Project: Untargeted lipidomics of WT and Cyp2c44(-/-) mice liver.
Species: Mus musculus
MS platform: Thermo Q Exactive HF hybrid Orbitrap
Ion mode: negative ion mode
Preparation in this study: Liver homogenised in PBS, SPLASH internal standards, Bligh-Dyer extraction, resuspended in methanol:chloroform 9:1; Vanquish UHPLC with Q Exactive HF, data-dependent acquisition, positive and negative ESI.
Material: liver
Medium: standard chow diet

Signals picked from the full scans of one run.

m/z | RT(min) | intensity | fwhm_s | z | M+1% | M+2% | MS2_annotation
728.5612 | 9.13 | 1.0e7 | 4 | 1 | 47 | - | C41H79NO7P-
650.5733 | 9.13 | 7.5e6 | 4 | 1 | 43 | 10 | C40H76NO5-
676.5892 | 9.13 | 6.6e6 | 4 | 1 | 47 | 12 |
689.5367 | 9.13 | 4.9e6 | 4 | 1 | 46 | 12 |
834.6251 | 9.13 | 4.0e6 | 6 | 1 | 51 | 16 |
719.6933 | 9.13 | 2.9e6 | 4 | 1 | 55 | - | C47H91O4-
656.5838 | 9.13 | 2.1e6 | 4 | 1 | 41 | - | C39H78NO6-
702.5455 | 9.13 | 1.7e6 | 4 | - | - | - | C39H78NO7P [M-H]-
730.5749 | 9.15 | 3.8e6 | 6 | 1 | 44 | - |
754.5769 | 9.15 | 2.6e6 | 6 | 1 | 49 | - | C43H82NO7P [M-H]-
689.6818 | 9.15 | 1.9e6 | 4 | 1 | 55 | - |
665.5369 | 9.15 | 1.7e6 | 4 | 1 | 42 | - |
639.5211 | 9.15 | 1.5e6 | 4 | - | - | - |
775.7554 | 9.15 | 1.3e6 | 4 | 1 | 50 | - |
857.6765 | 9.17 | 1.1e8 | 5 | 1 | 54 | 16 |
756.5914 | 9.17 | 1.5e6 | 7 | 1 | 50 | - |
772.5872 | 9.19 | 4.1e6 | 6 | 1 | 47 | 13 | PE 38:1, C43H84NO8P [M-H]-
771.6321 | 9.21 | 1.6e6 | 6 | 1 | 51 | 14 |
831.6615 | 9.23 | 1.4e8 | 6 | 1 | 52 | 14 |
690.6039 | 9.23 | 4.4e7 | 5 | 1 | 48 | 12 | C43H80NO5-
854.6724 | 9.23 | 1.7e6 | 5 | 1 | 57 | 18 | C49H92NO10-
664.5887 | 9.25 | 7.7e7 | 5 | 1 | 44 | 11 | C41H78NO5-
638.5729 | 9.25 | 4.1e7 | 5 | 1 | 44 | 10 |
828.6594 | 9.25 | 8.8e6 | 5 | 1 | 53 | 16 |
743.6078 | 9.25 | 2.0e6 | 5 | 1 | 48 | - | C42H85N2O6P [M-H]-
877.7021 | 9.27 | 5.2e6 | 5 | 1 | 52 | 15 |
871.6915 | 9.27 | 3.2e6 | 5 | 1 | 54 | - | SM 43:2;O2, C48H95N2O6P [M+HCOO]-
747.7244 | 9.27 | 1.6e6 | 8 | 1 | 56 | 17 | C49H95O4-
845.6768 | 9.29 | 1.1e8 | 6 | 1 | 53 | 15 |
820.6463 | 9.29 | 1.5e6 | 5 | - | - | - |
717.7134 | 9.31 | 6.0e6 | 5 | 1 | 50 | 16 |
710.6310 | 9.31 | 5.1e6 | 5 | 1 | 49 | 12 | C43H84NO6-
756.5922 | 9.31 | 1.4e6 | 5 | 1 | 46 | - |
678.6042 | 9.33 | 5.7e7 | 5 | 1 | 46 | 11 | C42H80NO5-
640.5891 | 9.33 | 7.2e6 | 4 | 1 | 43 | 10 | C39H78NO5-
684.6145 | 9.33 | 6.6e6 | 5 | 1 | 47 | 11 |
842.6750 | 9.33 | 4.1e6 | 5 | 1 | 52 | - | C48H92NO10-
758.6057 | 9.33 | 3.1e6 | 5 | - | - | - |
731.7293 | 9.33 | 1.6e6 | 4 | 1 | 53 | - |
668.5763 | 9.33 | 1.3e6 | 5 | 1 | 65 | 35 |
817.8035 | 9.33 | 1.3e6 | 6 | 1 | 61 | 16 |
1028.7707 | 9.33 | 1.3e6 | 8 | 1 | 64 | - |
761.7398 | 9.33 | 1.2e6 | 5 | 1 | 46 | - | C50H97O4-
652.5887 | 9.35 | 5.9e7 | 5 | 1 | 45 | 11 |
885.7076 | 9.35 | 1.6e6 | 5 | 1 | 53 | - | SM 44:2;O2, C49H97N2O6P [M+HCOO]-
859.6923 | 9.39 | 1.3e8 | 6 | 1 | 54 | 16 |
692.6199 | 9.41 | 2.6e8 | 5 | 1 | 48 | 12 | C43H82NO5-
1507.3144 | 9.41 | 3.2e6 | 5 | 1 | 98 | 51 |
1340.2426 | 9.41 | 2.8e6 | 3 | - | - | - |
682.5923 | 9.41 | 2.6e6 | 5 | 1 | 55 | 33 |
760.6086 | 9.41 | 2.0e6 | 5 | 1 | 53 | - | C44H83NNaO7-
646.6094 | 9.41 | 1.9e6 | 5 | 1 | 35 | - |
1342.2499 | 9.41 | 1.3e6 | 3 | 1 | 35 | - |
856.6898 | 9.43 | 5.4e6 | 5 | 1 | 59 | 18 | C49H94NO10-
1314.2270 | 9.43 | 5.2e6 | 7 | 1 | 87 | 41 |
789.7711 | 9.43 | 2.5e6 | 6 | 1 | 68 | 19 |
620.5956 | 9.43 | 2.2e6 | 4 | - | - | - |
698.6299 | 9.43 | 2.0e6 | 5 | 1 | 52 | 12 | C42H84NO6-
771.6394 | 9.43 | 1.8e6 | 5 | 1 | 49 | 15 |
1481.2988 | 9.43 | 1.7e6 | 5 | - | - | - |
666.6049 | 9.44 | 3.1e8 | 4 | 1 | 46 | 11 | C41H80NO5-
1288.2115 | 9.44 | 4.0e6 | 4 | 1 | 84 | 40 |
656.5768 | 9.44 | 2.7e6 | 4 | 1 | 40 | 35 |
734.5921 | 9.44 | 1.6e6 | 6 | 1 | 50 | 15 | C42H81NNaO7-
662.3451 | 9.44 | 1.3e6 | 4 | - | - | - |
670.9061 | 9.44 | 1.2e6 | 4 | - | - | - |
1495.9669 | 9.46 | 1.1e7 | 4 | 1 | 96 | 52 |
873.7078 | 9.46 | 7.9e6 | 6 | 1 | 54 | 16 |
1445.9514 | 9.46 | 6.5e6 | 6 | 1 | 92 | - |
695.6334 | 9.46 | 5.8e6 | 9 | 1 | 24 | - |
759.7607 | 9.46 | 5.5e6 | 4 | 1 | 57 | 19 |
706.6356 | 9.48 | 6.0e6 | 4 | 1 | 47 | 13 | C44H84NO5-
680.6200 | 9.50 | 1.3e8 | 5 | 1 | 47 | 12 | C42H82NO5-
1471.9660 | 9.50 | 5.8e6 | 5 | 1 | 95 | - |
712.6461 | 9.50 | 5.8e6 | 3 | 1 | 48 | 13 | C43H86NO6-
1421.9520 | 9.52 | 6.0e6 | 5 | 1 | 82 | 41 |
1447.9668 | 9.54 | 4.9e7 | 6 | 1 | 90 | - |
723.4792 | 9.54 | 5.2e6 | 5 | 2 | 91 | - |
1473.9805 | 9.58 | 6.2e6 | 5 | 1 | 95 | - |
694.6360 | 9.60 | 2.3e8 | 5 | 1 | 48 | 12 | C43H84NO5-
648.6257 | 9.60 | 1.5e6 | 5 | - | - | - |
684.6082 | 9.60 | 1.4e6 | 5 | 1 | 46 | - |
801.8077 | 9.62 | 3.6e6 | 5 | 1 | 58 | 21 |
1449.9823 | 9.64 | 4.1e7 | 6 | 1 | 88 | 43 |
1423.9677 | 9.64 | 2.9e6 | 7 | 1 | 85 | - |
724.4869 | 9.64 | 2.0e6 | 5 | 2 | 88 | - |
1475.9955 | 9.66 | 1.1e7 | 6 | 1 | 93 | - |
708.6510 | 9.66 | 6.3e6 | 6 | 1 | 49 | 14 |
1453.0013 | 9.74 | 1.1e7 | 5 | 1 | 49 | 17 |
1478.0070 | 9.74 | 5.1e6 | 11 | 1 | 91 | 46 |
1425.9841 | 9.74 | 2.4e6 | 5 | 1 | 87 | 41 |
843.8549 | 9.74 | 1.7e6 | 5 | 1 | 59 | 21 |
248.9610 | 12.21 | 2.5e6 | 8 | 1 | 5 | - |
316.9489 | 12.21 | 2.4e6 | 8 | 1 | 6 | - |
384.9365 | 12.21 | 1.5e6 | 8 | 1 | 7 | - |
